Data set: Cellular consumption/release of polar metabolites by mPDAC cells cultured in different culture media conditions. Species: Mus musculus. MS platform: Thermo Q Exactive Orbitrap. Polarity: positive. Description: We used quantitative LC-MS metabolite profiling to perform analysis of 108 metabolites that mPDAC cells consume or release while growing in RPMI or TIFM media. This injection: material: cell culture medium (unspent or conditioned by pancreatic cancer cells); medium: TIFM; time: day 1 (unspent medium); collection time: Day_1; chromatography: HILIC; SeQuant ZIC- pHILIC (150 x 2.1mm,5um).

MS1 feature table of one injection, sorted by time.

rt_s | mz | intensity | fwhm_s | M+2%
174 | 400.889 | 9.2e4 | 40 | -
174 | 136.043 | 8.6e4 | 40 | -
174 | 165.106 | 4.9e4 | 18 | -
174 | 187.061 | 3.8e4 | 10 | -
176 | 208.155 | 1.3e5 | 19 | -
176 | 638.010 | 4.0e4 | 8 | -
177 | 413.267 | 3.8e4 | 31 | -
178 | 212.085 | 6.2e4 | 11 | -
179 | 166.087 | 3.7e4 | 12 | -
180 | 281.150 | 7.3e4 | 17 | -
180 | 424.005 | 4.4e4 | 12 | -
182 | 149.102 | 2.0e5 | 22 | -
182 | 175.109 | 1.1e5 | 19 | -
183 | 196.071 | 1.5e5 | 19 | -
183 | 212.106 | 4.6e4 | 12 | -
183 | 163.076 | 4.5e4 | 40 | -
184 | 115.123 | 5.4e4 | 52 | -
185 | 270.182 | 4.7e4 | 30 | -
187 | 123.050 | 9.0e4 | 11 | -
187 | 472.442 | 7.6e4 | 10 | -
187 | 82.048 | 5.4e4 | 52 | -
187 | 437.195 | 4.4e4 | 12 | -
188 | 686.574 | 1.7e5 | 10 | -
188 | 715.610 | 1.0e5 | 11 | -
188 | 168.150 | 4.4e4 | 35 | -
188 | 784.689 | 4.4e4 | 12 | -
188 | 453.289 | 4.3e4 | 19 | -
188 | 391.326 | 4.2e4 | 10 | -
188 | 387.181 | 3.9e4 | 7 | -
189 | 458.236 | 5.0e4 | 30 | -
190 | 420.426 | 5.8e4 | 29 | -
190 | 135.115 | 5.7e4 | 41 | -
191 | 645.651 | 4.0e4 | 11 | -
193 | 840.696 | 7.5e4 | 22 | -
193 | 129.071 | 5.8e4 | 11 | -
194 | 631.622 | 5.5e4 | 29 | -
194 | 518.495 | 4.2e4 | 6 | -
195 | 340.349 | 5.9e4 | 54 | -
196 | 520.510 | 2.2e5 | 29 | -
196 | 362.291 | 4.5e4 | 50 | -
196 | 663.455 | 3.8e4 | 28 | -
196 | 276.145 | 3.8e4 | 28 | -
197 | 128.072 | 4.0e5 | 22 | -
197 | 700.628 | 2.5e5 | 30 | -
197 | 354.337 | 8.1e4 | 38 | -
197 | 408.369 | 6.5e4 | 29 | -
197 | 250.179 | 4.5e4 | 36 | -
197 | 186.149 | 4.2e4 | 19 | -
199 | 310.311 | 1.4e5 | 54 | -
199 | 423.981 | 4.6e4 | 7 | -
200 | 246.243 | 8.5e4 | 29 | -
200 | 188.958 | 3.9e4 | 18 | -
201 | 630.619 | 8.5e4 | 28 | -
201 | 168.069 | 7.4e4 | 29 | -
201 | 838.681 | 6.4e4 | 21 | -
201 | 602.588 | 4.0e4 | 28 | -
202 | 842.712 | 6.5e4 | 23 | -
202 | 814.690 | 5.6e4 | 27 | -
202 | 844.728 | 4.7e4 | 17 | -
202 | 193.159 | 4.2e4 | 15 | -
202 | 518.902 | 3.9e4 | 13 | -
203 | 512.417 | 6.2e4 | 11 | -
205 | 242.159 | 7.0e4 | 22 | -
205 | 172.072 | 4.1e4 | 17 | -
205 | 122.097 | 4.0e4 | 33 | -
205 | 702.633 | 3.8e4 | 17 | -
206 | 134.082 | 7.7e4 | 53 | -
206 | 259.191 | 7.3e4 | 25 | -
206 | 285.335 | 6.5e4 | 21 | -
206 | 405.200 | 5.7e4 | 51 | -
206 | 170.118 | 5.2e4 | 10 | -
206 | 610.578 | 5.1e4 | 27 | -
206 | 556.443 | 4.6e4 | 28 | -
206 | 441.389 | 4.5e4 | 21 | -
206 | 137.108 | 4.5e4 | 17 | -
207 | 384.323 | 1.8e5 | 38 | -
207 | 332.186 | 1.2e5 | 41 | -
207 | 368.426 | 8.3e4 | 15 | -
207 | 211.170 | 5.6e4 | 31 | -
207 | 326.197 | 5.5e4 | 27 | -
207 | 614.485 | 5.2e4 | 29 | -
207 | 135.103 | 5.1e4 | 10 | -
207 | 815.731 | 3.9e4 | 13 | -
207 | 483.410 | 3.8e4 | 17 | -
208 | 354.286 | 5.5e4 | 34 | -
210 | 207.125 | 8.4e5 | 231 | -
210 | 151.097 | 5.5e5 | 7 | -
210 | 180.160 | 3.5e5 | 40 | -
210 | 92.062 | 3.1e5 | 5 | -
210 | 90.055 | 3.0e5 | 8 | -
210 | 94.053 | 7.5e4 | 65 | -
211 | 169.134 | 8.9e5 | 6 | -
211 | 168.124 | 7.0e5 | 7 | -
211 | 372.348 | 5.0e5 | 29 | -
211 | 159.496 | 4.5e5 | 7 | -
211 | 95.061 | 4.3e5 | 34 | -
211 | 284.332 | 4.0e5 | 23 | -
211 | 280.166 | 3.9e5 | 11 | -
211 | 306.182 | 3.9e5 | 6 | -
211 | 205.147 | 3.6e5 | 8 | -
